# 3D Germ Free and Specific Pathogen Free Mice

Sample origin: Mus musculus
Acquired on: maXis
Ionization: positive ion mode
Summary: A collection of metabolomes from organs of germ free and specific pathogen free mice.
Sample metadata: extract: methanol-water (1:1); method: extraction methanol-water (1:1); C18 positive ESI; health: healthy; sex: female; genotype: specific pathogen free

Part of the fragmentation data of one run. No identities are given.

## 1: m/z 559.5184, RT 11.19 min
strong (>30%): 559.5121
medium (5-30%): 195.0568 557.3055 216.9200 162.9968 240.2124 87.0409 176.0042 254.1369 256.0673 404.9016 353.8050 352.7887 556.1564 158.9615 203.1768 336.7962 217.0899 457.3365 555.5190 90.9753 202.1044 351.1813 354.9800 355.1036 194.7709 226.9495 227.9808 436.8765 499.3723 243.0210 274.1476 300.2968 328.9914 158.9790 191.9653

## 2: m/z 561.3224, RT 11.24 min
strong (>30%): 561.3190 559.5166 559.3782 282.2776
medium (5-30%): 515.3087 208.1768 134.9652 134.0407 559.4489 284.8216 158.9638 536.8665 131.0041 161.0281 514.3276 242.1105 281.2958 327.3309 493.3752 170.9692 118.0992 267.2660 516.3124 221.0468 331.8455 184.0745 457.2679 376.8220 139.0696 277.2034 477.1562 527.3519 337.0183 427.1666 558.5067 90.9770

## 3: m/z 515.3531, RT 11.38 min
strong (>30%): 515.3508
medium (5-30%): 220.9528 122.9969 184.8863 256.9017 262.8298 450.1768 469.3082 82.9454 318.7962 326.8679 419.0391 162.9944 244.8407 351.0067 436.9810 333.1947 90.9716 447.3344 399.8062 283.2503 301.1348 408.7873 485.2856 513.4185 309.8169 415.8509 513.1799 242.9253 256.9781 513.4997 288.2267 289.0541 146.0161 396.1381 419.2426

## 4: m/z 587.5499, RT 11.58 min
strong (>30%): 587.5488
medium (5-30%): 219.9756 315.9099 189.1609 221.0028 286.2522 566.9957 185.9892 519.2495 200.1170 226.7640 352.7851 489.2518 218.9185 283.2668 273.1315 334.9820 390.9089 216.9275 217.9431 281.9001 459.3326 585.2164 417.2502 421.2267 189.0160 99.0791 190.9037 374.1532 353.9584 372.9968 544.4661 254.8220 256.9206 545.3571 100.0849

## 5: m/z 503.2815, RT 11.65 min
strong (>30%): 503.2815 457.2770
medium (5-30%): 476.2587 499.3060 163.0146 474.9885 200.1058 133.0853 270.9808 385.2388 221.0768 247.8137 160.9678 168.8940 162.9969 82.9454 345.2170 501.3748 169.0128 387.1491 455.3163 501.3448 183.0999 247.2070 299.1201 269.9967 253.8741 341.1883 400.2472 438.9692 181.9505 182.9009 174.9405 191.0274 501.2178 151.0672

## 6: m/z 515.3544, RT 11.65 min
strong (>30%): 515.3522
medium (5-30%): 301.8837 256.2674 90.9753 211.0263 328.1952 140.9799 279.0870 140.9586 284.8347 383.1699 468.4735 489.7973 179.0608 433.3978 181.9505 457.3240 295.1317 283.2684 497.2737 413.9476 168.8940 382.7964 363.7831 166.1693 185.8863 309.7887 470.2996 128.9579 336.8037 457.3623 184.8849 291.0344 312.0565 469.3215 513.4273

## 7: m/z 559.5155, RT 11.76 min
strong (>30%): 559.5146 515.3204
medium (5-30%): 97.1043 516.3235 184.9981 96.9242 353.2290 138.0378 132.9865 365.9923 399.0941 87.0464 222.0380 415.2299 538.3369 179.1030 371.2630 349.1239 357.2040 493.9052 191.9623 557.4194 184.8872 226.1265 341.7828 557.5044 357.1477 513.3499 182.8952 337.9715 448.3556 457.2637 283.0891 515.2386 299.0473 359.2130

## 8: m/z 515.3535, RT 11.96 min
strong (>30%): 515.3533
medium (5-30%): 311.2920 226.9468 287.1275 433.9983 506.4072 167.1445 512.5001 244.8531 210.0457 381.8059 411.2627 444.7982 257.2937 338.8060 474.0015 490.4489 513.4075 315.1470 349.0839 377.3015 470.3148 513.3749 513.3420 426.8102 102.0975 466.2906 334.1787 382.1823 512.4416 283.2737 330.2513 427.7964
weak (<5%): 337.8188

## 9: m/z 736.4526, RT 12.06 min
strong (>30%): 736.4615 226.9532 733.9812 328.8871 108.0902 254.0548 134.9978 482.3472 588.3707 216.9349 456.2833 600.9594 147.0748 296.0203 312.0390 402.9962
medium (5-30%): 148.9345 158.9700 415.2389 226.8509 611.4584 296.9993 314.0226 324.8906 508.3279 90.9734 255.1586 566.8966 269.0569 352.9197 339.2378 352.7965 374.9691 534.7833 243.9239 374.9152

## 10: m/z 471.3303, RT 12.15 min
strong (>30%): 471.3284
medium (5-30%): 469.3815 427.2945 90.9741 201.0206 226.9465 343.0191 427.2575 417.1729 209.0988 353.8162 304.0598 184.8875 176.0622 255.0218 287.1743 288.1825 329.1717 387.2975 301.1483 427.9959 332.9585 386.1677 369.3279 385.1723 468.2538 259.1013 409.2732 425.9847 290.7731 291.9166 420.4640 350.1205
weak (<5%): 426.2350

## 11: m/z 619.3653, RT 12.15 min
strong (>30%): 619.3691
medium (5-30%): 616.5909 216.9321 156.1420 415.3195 282.8252 174.9536 287.9901 351.2186 255.9814 615.5702 333.2125 362.0220 550.4565 575.0087 177.1691 242.2129 451.2017 617.5878 617.4043 211.1417 219.0802 594.9024 436.1830 594.4024 557.9533 561.4098 573.4321 492.9873 183.0675 226.9447 445.2552 563.3755 591.8470 617.5622 365.9585

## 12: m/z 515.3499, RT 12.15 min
strong (>30%): 515.3508
medium (5-30%): 513.4136 256.2655 216.9248 184.8907 120.9878 291.1597 238.9171 447.2372 469.8166 133.9788 187.7718 242.9033 269.8594 176.0686 336.8119 387.8101 411.2703 443.0013 235.0674 313.8744 512.3331 190.8954 273.8119 294.9403 309.1276 470.2993 218.9198 347.1956 469.3210 158.9626 238.0575 230.9921 491.2984 325.7974 363.7904
